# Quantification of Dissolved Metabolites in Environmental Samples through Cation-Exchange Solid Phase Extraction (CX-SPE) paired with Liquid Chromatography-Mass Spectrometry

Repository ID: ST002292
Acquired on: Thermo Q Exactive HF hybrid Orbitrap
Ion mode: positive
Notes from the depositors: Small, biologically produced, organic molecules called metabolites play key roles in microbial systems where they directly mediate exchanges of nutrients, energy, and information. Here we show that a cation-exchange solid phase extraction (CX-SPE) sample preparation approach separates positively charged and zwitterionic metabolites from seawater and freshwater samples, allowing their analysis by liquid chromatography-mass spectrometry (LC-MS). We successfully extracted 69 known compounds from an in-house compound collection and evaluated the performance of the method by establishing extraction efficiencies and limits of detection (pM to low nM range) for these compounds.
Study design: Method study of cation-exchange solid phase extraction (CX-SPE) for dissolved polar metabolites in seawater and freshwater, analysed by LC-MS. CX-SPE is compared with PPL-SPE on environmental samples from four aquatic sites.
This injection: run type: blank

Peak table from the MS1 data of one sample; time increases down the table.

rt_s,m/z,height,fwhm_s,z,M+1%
679,466.991,1.5e4,18,-,-
679,398.000,1.5e4,27,-,-
679,182.129,1.5e4,16,-,-
681,100.051,1.8e4,8,-,-
681,134.071,1.7e4,75,-,-
681,158.118,1.5e4,13,-,-
682,133.064,2.2e4,21,-,-
684,302.305,1.5e4,19,-,-
685,353.207,1.6e4,39,-,-
686,135.055,1.5e4,70,-,-
687,257.165,1.9e4,35,-,-
687,374.029,1.8e4,14,-,-
688,340.042,2.9e4,89,-,-
689,140.034,3.0e4,78,-,-
689,100.040,1.6e4,169,-,-
690,179.065,3.2e4,35,-,-
690,398.023,2.1e4,15,-,-
690,159.113,1.6e4,17,-,-
691,474.997,3.8e4,18,-,-
691,586.125,2.4e4,19,-,-
691,412.993,1.7e4,21,-,-
692,352.059,4.6e4,16,-,-
692,608.108,2.9e4,18,-,-
692,131.118,1.5e4,41,-,-
692,399.891,1.5e4,17,-,-
693,397.020,1.2e5,18,-,-
693,99.092,8.9e4,4,-,-
693,114.103,8.9e4,5,-,-
693,130.098,7.4e4,4,-,-
693,102.067,5.4e4,7,-,-
693,153.114,4.1e4,5,-,-
693,128.118,4.0e4,7,-,-
693,139.098,3.7e4,8,-,-
693,137.082,3.5e4,11,-,-
693,88.088,3.4e4,7,-,-
693,181.109,2.5e4,8,-,-
693,170.093,2.4e4,8,-,-
693,184.108,2.3e4,19,-,-
693,152.118,2.3e4,39,-,-
693,100.051,2.1e4,43,-,-
693,153.102,1.9e4,21,-,-
693,352.260,1.8e4,88,-,-
693,141.066,1.8e4,10,-,-
693,127.050,1.5e4,88,-,-
694,161.129,5.4e4,159,-,-
694,419.001,5.1e4,18,-,-
694,564.144,3.3e4,15,-,-
695,141.047,5.3e4,21,-,-
695,112.062,3.4e4,16,-,-
695,360.940,1.8e4,9,-,-
695,106.066,1.7e4,7,-,-
695,219.048,1.6e4,93,-,-
696,453.015,5.3e4,17,-,-
696,355.060,2.7e4,18,-,-
696,302.991,2.3e4,12,-,-
697,338.958,2.0e4,12,-,-
697,316.015,1.6e4,44,-,-
697,163.123,1.5e4,19,-,-
698,431.033,4.2e4,18,-,-
698,97.051,1.5e4,9,-,-
700,291.069,2.3e4,76,-,-
700,266.173,1.9e4,107,-,-
700,164.107,1.6e4,63,-,-
700,283.140,1.5e4,8,-,-
701,133.063,2.2e4,17,-,-
701,466.991,1.6e4,26,-,-
701,241.030,1.5e4,17,-,-
702,210.998,3.7e4,16,-,-
702,225.087,3.5e4,12,-,-
702,232.980,1.8e4,19,-,-
702,137.071,1.5e4,60,-,-
703,474.894,1.5e4,5,-,-
703,88.022,1.5e4,36,-,-
704,114.103,6.5e4,6,-,-
704,170.093,2.0e4,8,-,-
704,160.108,1.9e4,16,-,-
704,88.088,1.8e4,12,-,-
704,181.097,1.5e4,42,-,-
706,106.050,5.0e4,17,-,-
706,374.029,1.7e4,69,-,-
708,335.978,1.7e4,98,-,-
709,90.056,1.1e5,12,-,-
710,117.066,7.1e4,15,-,-
710,103.051,7.1e4,10,-,-
710,132.077,5.0e4,11,-,-
712,365.106,1.0e5,35,1,16
712,87.045,1.9e4,11,-,-
712,149.060,1.6e4,28,-,-
712,139.098,1.5e4,37,-,-
713,133.064,2.2e4,23,-,-
713,135.044,1.5e4,53,-,-
713,349.994,1.5e4,29,-,-
714,360.150,4.0e4,52,-,-
714,489.991,1.5e4,27,-,-
714,120.004,1.5e4,9,-,-
715,300.885,7.4e4,109,-,-
715,76.040,6.3e4,16,-,-
715,410.001,1.5e4,11,-,-
715,280.900,1.5e4,56,-,-
717,446.168,1.7e4,15,-,-
